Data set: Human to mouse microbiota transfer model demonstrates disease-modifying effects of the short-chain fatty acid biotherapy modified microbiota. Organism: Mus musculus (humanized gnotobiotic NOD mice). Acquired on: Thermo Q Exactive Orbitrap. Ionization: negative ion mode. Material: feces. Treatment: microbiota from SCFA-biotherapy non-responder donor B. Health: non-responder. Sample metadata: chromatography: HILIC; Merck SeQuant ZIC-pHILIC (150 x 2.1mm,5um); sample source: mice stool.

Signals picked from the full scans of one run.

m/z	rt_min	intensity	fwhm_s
515.1981	12.07	2.6e5	55
162.0771	12.07	2.6e5	24
213.0767	12.09	3.9e5	43
108.0453	12.09	3.9e5	12
297.1451	12.09	3.2e5	16
305.0210	12.09	3.0e5	18
222.0980	12.10	1.7e6	18
412.1467	12.10	2.9e5	35
231.0873	12.12	1.5e6	34
258.1821	12.12	5.2e5	27
140.0352	12.12	3.1e5	39
149.0570	12.12	3.0e5	6
302.1230	12.12	2.8e5	10
119.0348	12.13	1.7e6	25
361.1269	12.13	6.4e5	17
294.1192	12.13	2.9e5	37
179.0348	12.15	2.7e6	18
244.0460	12.15	1.8e6	14
277.1164	12.15	6.6e5	16
258.0745	12.15	3.1e5	21
94.9804	12.16	1.9e6	8
372.0253	12.16	1.1e6	15
162.0307	12.16	9.7e5	19
244.0935	12.16	6.0e5	22
186.0764	12.16	5.7e5	49
190.0539	12.16	4.4e5	21
395.1194	12.16	2.9e5	21
421.1347	12.18	8.2e5	20
218.9943	12.18	3.9e5	12
445.1465	12.18	2.8e5	46
316.1156	12.19	9.2e5	27
145.0616	12.19	6.0e5	21
399.1504	12.19	4.6e5	54
202.0827	12.19	3.6e5	37
197.0046	12.19	2.9e5	15
237.0880	12.21	6.1e5	20
328.1161	12.21	5.1e5	27
308.1002	12.21	5.0e5	32
246.1093	12.21	4.2e5	21
299.0995	12.21	3.8e5	22
195.0297	12.21	3.4e5	24
353.1460	12.21	2.9e5	22
87.0077	12.21	2.9e5	14
473.1497	12.21	2.7e5	15
316.0659	12.22	1.4e6	21
128.0715	12.22	1.2e6	17
153.0390	12.22	8.7e5	20
347.0962	12.22	7.0e5	18
315.0839	12.22	3.3e5	16
94.9804	12.24	1.8e6	12
203.0923	12.24	1.7e6	40
569.1137	12.24	7.3e5	18
170.9966	12.24	6.2e5	13
268.0129	12.24	5.1e5	15
171.0278	12.24	4.7e5	26
302.0453	12.25	4.0e5	13
269.1256	12.25	3.0e5	14
431.0231	12.25	3.0e5	49
389.0567	12.27	1.1e6	35
284.0558	12.27	4.4e5	7
234.0614	12.27	3.6e5	19
204.0515	12.30	7.9e5	34
324.1013	12.30	6.6e5	118
333.1458	12.30	6.2e5	15
386.2402	12.30	5.9e5	19
219.0508	12.30	5.6e5	46
372.2239	12.30	5.0e5	17
239.1146	12.32	1.3e6	15
301.1043	12.32	8.3e5	51
396.1288	12.32	4.2e5	39
233.0776	12.32	3.1e5	10
409.0416	12.33	1.5e6	55
181.0175	12.33	4.4e5	16
259.0709	12.33	3.8e5	15
370.0804	12.33	3.0e5	17
284.1252	12.33	2.8e5	18
205.0828	12.35	7.7e5	26
385.0923	12.35	3.5e5	19
289.1049	12.36	5.8e5	44
512.0877	12.36	5.6e5	16
387.1394	12.36	4.9e5	27
272.1246	12.36	4.3e5	15
309.0611	12.36	3.0e5	15
268.0451	12.36	2.9e5	16
139.0400	12.36	2.8e5	25
377.1087	12.36	2.7e5	35
143.0461	12.36	2.6e5	16
160.0613	12.38	1.8e6	20
255.0390	12.38	6.9e5	15
209.0124	12.38	4.7e5	31
188.0927	12.38	3.4e5	22
325.1153	12.38	2.6e5	15
122.0853	12.39	1.6e6	15
233.1029	12.39	9.9e5	48
185.0930	12.39	4.2e5	25
533.0666	12.39	4.0e5	14
321.1016	12.39	2.7e5	45
511.0848	12.41	2.5e6	15
210.0773	12.41	5.3e5	35
124.0014	12.41	3.0e5	85
391.1238	12.41	2.8e5	14
338.1093	12.41	2.7e5	20
263.0559	12.42	2.8e6	16
200.0563	12.42	2.5e6	21
216.0986	12.42	1.8e6	25
218.0666	12.42	1.1e6	23
449.1292	12.42	5.5e5	31
315.1195	12.42	4.3e5	30
259.0935	12.42	4.1e5	35
208.0470	12.42	2.8e5	12
401.1676	12.44	1.0e6	40
258.0609	12.44	5.5e5	36
381.0276	12.44	3.5e5	23
152.9862	12.44	3.4e5	16
87.0086	12.44	3.4e5	61
355.1620	12.44	2.9e5	25
398.1641	12.45	2.7e5	16
187.1086	12.47	2.2e6	15
150.0420	12.47	9.8e5	18
458.1529	12.47	3.1e5	29
201.0599	12.47	2.6e5	10
320.0984	12.48	1.7e6	35
321.0822	12.48	9.7e5	38
185.0123	12.48	9.6e5	14
242.1144	12.48	8.8e5	20
239.1032	12.48	3.5e5	18
180.0776	12.50	1.9e6	26
245.0664	12.50	1.6e6	44
278.0877	12.50	1.3e6	27
228.9315	12.50	1.2e6	79
202.0601	12.50	4.4e5	28
89.0240	12.50	4.2e5	12
197.0555	12.50	3.2e5	19
136.0878	12.51	1.1e6	21
200.0675	12.53	2.7e6	17
261.0870	12.53	7.8e5	19
137.0355	12.53	6.5e5	24
226.9997	12.53	4.4e5	13
203.9970	12.53	3.0e5	14
174.0406	12.53	2.8e5	29
228.0988	12.54	1.0e6	20
227.0667	12.54	5.0e5	18
144.1028	12.54	3.9e5	14
679.3566	12.54	3.1e5	15
181.0809	12.54	2.9e5	14
191.0194	12.56	1.3e6	16
249.0049	12.56	9.9e5	15
346.1123	12.56	4.1e5	22
144.9575	12.56	4.1e5	12
217.1191	12.56	3.7e5	16
341.1470	12.56	3.2e5	18
364.1168	12.56	3.2e5	13
281.1257	12.56	2.6e5	17
292.1042	12.57	2.1e6	35
94.9804	12.57	1.9e6	4
304.0495	12.57	3.8e5	16
403.1208	12.57	3.8e5	31
239.0560	12.57	2.9e5	71
361.1618	12.59	4.4e5	22
531.1495	12.59	3.3e5	14
206.9967	12.59	2.9e5	20
242.0780	12.59	2.7e5	24
300.1201	12.60	1.6e6	20
206.9496	12.60	9.7e5	86
365.1349	12.60	7.0e5	30
132.0300	12.60	4.1e5	22
277.0866	12.60	2.9e5	5
174.9680	12.60	2.7e5	11
115.0592	12.62	8.6e5	15
223.0440	12.62	5.6e5	15
276.0729	12.62	5.2e5	18
314.0702	12.62	3.5e5	22
379.1498	12.62	3.4e5	22
175.0610	12.63	1.6e6	21
175.0721	12.63	1.4e6	21
220.0824	12.63	8.5e5	37
229.0278	12.63	8.1e5	17
284.0758	12.63	6.5e5	67
160.0977	12.63	4.0e5	14
385.1607	12.63	3.9e5	34
160.0401	12.63	3.4e5	14
145.9835	12.63	3.2e5	89
215.0328	12.63	2.9e5	14
339.0719	12.63	2.9e5	24
165.0666	12.63	2.7e5	26
155.0018	12.65	2.6e6	13
268.0825	12.65	8.6e5	35
320.1725	12.65	6.6e5	16
182.0128	12.65	3.9e5	14
243.0983	12.65	3.5e5	25
359.1932	12.65	3.2e5	23
244.0214	12.65	2.8e5	21
122.9674	12.66	3.1e6	107
163.0610	12.66	2.3e6	28
94.9804	12.66	1.9e6	7
303.1196	12.66	1.6e6	92
215.0670	12.66	6.6e5	23
159.0408	12.66	5.5e5	20
234.0978	12.66	5.0e5	19
325.1004	12.66	4.4e5	23
